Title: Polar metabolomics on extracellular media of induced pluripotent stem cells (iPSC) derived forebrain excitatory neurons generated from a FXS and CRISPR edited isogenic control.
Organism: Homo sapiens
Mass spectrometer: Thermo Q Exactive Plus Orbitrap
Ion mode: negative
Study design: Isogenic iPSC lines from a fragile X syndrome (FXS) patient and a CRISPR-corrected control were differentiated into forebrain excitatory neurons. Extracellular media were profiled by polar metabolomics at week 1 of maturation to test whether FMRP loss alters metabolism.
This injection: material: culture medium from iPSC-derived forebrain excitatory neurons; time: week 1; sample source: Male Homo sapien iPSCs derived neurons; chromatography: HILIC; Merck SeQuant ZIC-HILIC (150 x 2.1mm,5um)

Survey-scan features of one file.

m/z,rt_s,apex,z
172.051,154,1.2e5,-
106.036,154,1.0e5,-
154.061,154,9.2e4,-
190.061,154,9.1e4,-
187.098,154,7.9e4,-
149.082,154,7.8e4,-
226.891,154,7.7e4,-
118.899,154,7.5e4,-
226.084,154,6.5e4,-
149.071,154,6.4e4,-
100.984,154,6.3e4,-
176.065,154,6.0e4,-
188.082,154,6.0e4,-
190.081,154,6.0e4,-
171.030,154,5.7e4,-
217.109,154,5.3e4,-
194.905,154,5.2e4,-
90.970,154,5.1e4,-
145.059,154,5.0e4,-
175.025,154,5.0e4,-
103.029,154,4.9e4,-
84.044,154,4.9e4,-
208.062,154,4.8e4,-
279.100,154,4.3e4,-
224.894,156,2.3e5,-
192.077,156,7.2e4,-
176.093,156,6.8e4,-
128.071,156,6.5e4,-
199.081,156,6.1e4,-
294.111,156,5.6e4,-
207.052,157,3.7e4,-
99.044,157,3.4e4,-
500.015,157,3.3e4,-
127.075,157,3.0e4,-
88.577,159,6.1e4,-
151.039,159,4.3e4,-
820.168,159,3.4e4,-
579.129,159,6.2e4,-
113.023,160,4.8e4,-
398.341,160,3.9e4,-
99.055,160,3.7e4,-
135.049,161,9.7e4,-
421.073,161,6.3e4,-
192.041,161,4.5e4,-
398.066,162,1.9e5,-
140.951,163,1.5e5,-
99.522,163,4.2e4,-
398.060,163,2.0e5,-
398.109,163,1.2e5,-
398.052,163,7.7e4,-
108.032,164,1.1e5,-
164.057,164,8.1e4,-
401.095,164,7.8e4,-
76.987,164,7.7e4,-
126.030,164,6.7e4,-
192.089,164,4.8e4,-
124.059,164,4.7e4,-
221.068,164,4.5e4,-
190.081,164,4.4e4,-
284.127,164,3.8e4,-
371.060,165,1.5e5,-
256.120,165,3.7e4,-
167.045,166,3.9e4,-
265.121,166,4.3e4,-
293.127,166,3.1e4,-
91.021,167,1.7e5,-
142.948,167,1.0e5,-
215.068,167,8.0e4,-
131.060,167,6.4e4,-
217.084,167,6.1e4,-
168.049,167,5.9e4,-
153.066,167,4.8e4,-
173.065,167,4.4e4,-
254.080,167,3.1e4,-
229.092,167,3.0e4,-
372.062,168,3.2e4,-
107.038,169,1.1e5,-
819.165,169,8.9e4,-
372.108,169,3.0e4,-
735.227,170,1.1e5,-
399.126,170,8.9e4,-
84.044,170,4.7e4,-
609.175,172,7.0e4,-
164.057,172,5.5e4,-
162.041,172,5.2e4,-
126.055,172,4.3e4,-
71.012,172,3.9e4,-
179.093,172,3.1e4,-
336.132,172,1.0e5,-
119.035,173,1.2e5,-
184.097,173,1.2e5,-
146.046,173,1.0e5,-
106.036,173,9.2e4,-
176.065,173,5.6e4,-
119.048,173,5.3e4,-
72.992,173,5.2e4,-
175.025,173,5.1e4,-
192.088,173,5.0e4,-
83.032,173,5.0e4,-
127.014,173,4.8e4,-
